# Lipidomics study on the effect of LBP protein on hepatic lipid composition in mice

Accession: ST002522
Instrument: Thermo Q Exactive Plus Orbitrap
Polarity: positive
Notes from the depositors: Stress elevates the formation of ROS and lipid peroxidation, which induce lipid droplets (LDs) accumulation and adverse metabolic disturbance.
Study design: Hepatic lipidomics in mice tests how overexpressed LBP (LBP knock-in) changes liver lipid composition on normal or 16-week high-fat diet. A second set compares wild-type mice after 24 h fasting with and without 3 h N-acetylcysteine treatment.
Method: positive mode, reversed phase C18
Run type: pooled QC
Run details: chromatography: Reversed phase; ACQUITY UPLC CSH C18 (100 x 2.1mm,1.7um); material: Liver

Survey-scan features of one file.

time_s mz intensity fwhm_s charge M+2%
571 1448.044 5.7e6 4 - -
571 800.604 2.5e6 19 - -
572 856.580 1.3e7 11 1 16
572 1588.130 7.4e6 5 1 64
573 1584.133 4.1e6 7 1 82
573 703.471 4.0e6 4 - -
573 647.504 3.6e6 4 - -
573 613.518 2.3e6 4 - -
573 523.450 2.2e6 6 - -
573 644.526 2.1e6 11 - -
573 703.574 2.0e6 5 - -
573 311.236 1.9e6 6 - -
574 780.553 1.6e7 6 1 -
574 385.273 8.4e6 5 - -
574 792.589 7.9e6 5 1 -
574 730.539 6.1e6 6 - -
574 863.636 2.3e6 6 - -
574 1500.090 1.8e6 7 - -
574 663.452 1.6e6 10 - -
575 770.605 1.6e7 6 1 -
575 1488.100 7.0e6 4 - -
575 627.535 1.8e6 9 - -
575 795.567 1.7e6 9 - -
576 1484.103 7.8e6 7 1 37
576 1458.087 5.5e6 5 1 -
576 772.523 2.5e6 6 - -
577 1465.166 1.0e7 4 1 43
577 1544.159 7.3e6 5 1 -
577 1526.113 3.7e6 6 1 52
577 734.926 3.3e6 5 - -
577 1516.127 3.0e6 6 - -
578 776.556 8.8e6 7 1 -
578 606.510 7.6e6 10 1 -
578 1510.118 3.1e6 6 - -
579 820.584 1.3e7 5 1 -
579 658.540 9.5e6 5 - -
579 1594.175 8.8e6 7 1 -
579 822.598 7.5e6 5 1 -
580 798.600 1.4e7 6 1 -
580 1518.143 3.0e6 9 1 -
580 1542.139 3.0e6 8 - -
581 708.555 7.2e6 4 1 -
582 1502.111 2.4e6 6 1 -
583 732.555 8.0e6 6 1 -
583 700.527 6.4e6 5 - -
583 752.558 4.0e6 6 - -
583 301.232 3.8e6 7 - -
585 730.537 1.5e7 6 1 -
586 301.223 9.3e6 7 - -
587 202.897 1.7e7 10 - -
587 1552.129 1.6e7 11 - -
587 202.903 1.0e7 10 - -
588 1646.208 7.2e6 7 1 50
588 930.604 3.7e6 6 1 -
588 757.621 2.7e6 16 - -
590 651.534 1.5e7 6 1 12
590 1553.132 1.5e7 11 - -
590 1628.158 3.7e6 6 1 -
591 708.556 1.2e7 6 1 -
591 818.566 1.2e7 7 1 16
591 848.615 5.9e6 8 - -
591 814.533 4.0e6 9 - -
591 783.637 3.2e6 8 1 -
591 770.602 2.1e6 8 - -
591 644.524 1.9e6 6 - -
592 502.498 2.1e6 4 - -
592 1522.168 2.1e6 4 - -
593 605.550 2.4e6 5 - -
593 756.553 2.2e6 4 - -
593 776.558 2.1e6 5 - -
594 641.514 1.6e7 5 1 -
594 806.568 1.6e7 7 1 -
594 784.583 9.8e6 5 - -
594 832.582 8.8e6 5 1 -
594 738.543 4.5e6 4 - -
594 742.536 3.6e6 6 1 -
594 361.273 3.6e6 4 - -
594 716.522 3.1e6 5 - -
595 818.604 1.7e7 5 1 19
595 1560.096 2.7e6 4 1 -
595 862.629 2.3e6 6 - -
596 1546.176 1.3e7 11 1 45
596 750.543 1.1e7 6 1 -
596 301.223 9.3e6 7 - -
596 794.602 5.8e6 4 1 -
597 667.530 3.6e6 4 - -
598 692.521 4.6e6 7 1 -
598 393.294 2.4e6 4 - -
598 393.043 2.3e6 5 - -
598 574.489 1.7e6 9 - -
599 1600.210 2.6e6 8 - -
599 787.999 2.5e6 10 - -
601 1342.925 5.4e6 4 1 -
601 797.586 4.5e6 8 1 -
602 708.512 8.9e6 6 1 -
602 748.584 7.9e6 12 1 -
602 751.562 6.2e6 5 1 -
602 726.544 6.1e6 5 - -
602 564.534 4.5e6 5 - -
602 1634.205 2.3e6 5 - -
602 723.511 2.1e6 6 - -
603 1504.129 1.2e7 6 1 44
603 776.559 4.2e6 4 - -
603 573.486 3.6e6 5 - -
603 546.524 3.3e6 4 - -
603 731.605 2.6e6 16 - -
603 812.542 1.9e6 11 - -
604 728.602 7.7e6 4 1 -
604 764.522 7.1e6 6 1 -
604 876.593 4.4e6 6 1 -
604 577.518 3.9e6 5 - -
604 756.552 2.9e6 6 1 -
604 591.498 2.9e6 10 - -
605 733.621 1.6e7 6 1 15
605 738.542 9.4e6 5 1 -
605 784.582 9.3e6 6 1 -
605 708.554 6.1e6 8 1 -
605 682.539 5.3e6 6 1 -
605 809.651 5.0e6 6 - -
605 740.520 3.8e6 6 1 -
605 766.536 3.0e6 5 - -
605 716.522 2.6e6 5 - -
606 1486.082 1.4e7 4 1 45
606 1560.094 4.2e6 6 1 -
606 1528.127 3.7e6 12 1 -
606 1527.116 1.7e6 8 - -
607 790.533 6.6e6 15 1 -
607 1559.081 1.7e6 5 - -
608 796.619 1.2e7 12 1 -
608 768.182 2.5e6 6 - -
608 855.658 1.4e6 9 - -
609 820.619 1.5e7 7 1 -
609 869.672 4.2e6 12 1 -
609 384.270 2.6e6 7 - -
609 769.944 1.9e6 5 - -
609 384.284 1.5e6 6 - -
610 384.019 2.7e6 7 2 -
611 718.574 1.6e7 9 1 -
611 1562.112 1.4e7 6 1 49
611 862.631 6.4e6 10 1 19
612 791.612 2.7e6 8 - -
612 634.829 2.0e6 9 - -
612 856.659 1.6e6 7 - -
612 1385.059 1.6e6 4 - -
613 662.571 5.4e6 10 1 -
613 655.470 4.5e6 10 1 -
613 263.236 1.9e6 6 - -
613 1257.006 1.5e6 8 - -
614 822.634 1.2e7 7 1 -
614 1604.158 7.7e6 5 1 44
614 772.580 7.0e6 7 1 -
614 682.540 6.0e6 8 1 -
614 209.150 3.3e6 5 - -
614 1482.901 2.8e6 6 1 -
614 209.402 2.2e6 5 - -
614 209.156 1.7e6 5 - -
615 1648.221 1.8e6 5 - -
616 203.150 8.4e6 5 - -
616 1456.887 6.2e6 5 1 -
616 203.401 4.6e6 5 - -
616 1624.221 3.5e6 5 1 -
616 301.223 3.3e6 22 - -
616 203.407 3.0e6 4 - -
616 646.540 2.4e6 19 1 -
616 1542.141 2.1e6 5 1 -
616 1599.210 2.0e6 5 - -
616 1473.911 1.8e6 5 - -
617 203.156 5.5e6 5 - -
617 520.508 1.1e6 15 - -
618 1557.163 8.0e6 6 1 -
619 1518.144 3.2e6 4 1 -
619 1544.103 2.2e6 5 1 -
620 1520.099 1.1e7 5 1 48
620 766.535 7.0e6 13 1 -
620 594.581 3.9e6 6 - -
620 1530.141 3.7e6 6 1 -
620 802.575 1.9e6 14 1 -
621 1496.101 5.6e6 4 1 65
621 1550.112 4.5e6 5 1 57
621 1568.161 3.8e6 5 1 63
621 845.672 3.3e6 5 - -
621 1464.133 3.1e6 4 1 -
621 1504.122 1.9e6 7 - -
621 1511.084 1.2e6 6 - -
622 797.653 9.9e6 5 1 15
622 591.498 1.9e6 15 - -
622 206.151 1.7e6 5 - -
622 206.156 1.2e6 5 - -
623 850.630 5.2e6 6 1 -
623 613.480 3.2e6 7 - -
623 726.543 2.9e6 5 - -
623 829.678 2.2e6 5 - -
624 771.636 2.8e6 6 - -
624 846.596 2.6e6 4 - -
625 764.571 3.9e6 10 1 -
625 584.560 2.4e6 4 - -
625 632.525 1.9e6 17 - -
625 658.853 1.4e6 4 - -
625 742.571 1.2e6 9 - -
626 663.453 1.5e7 7 1 11
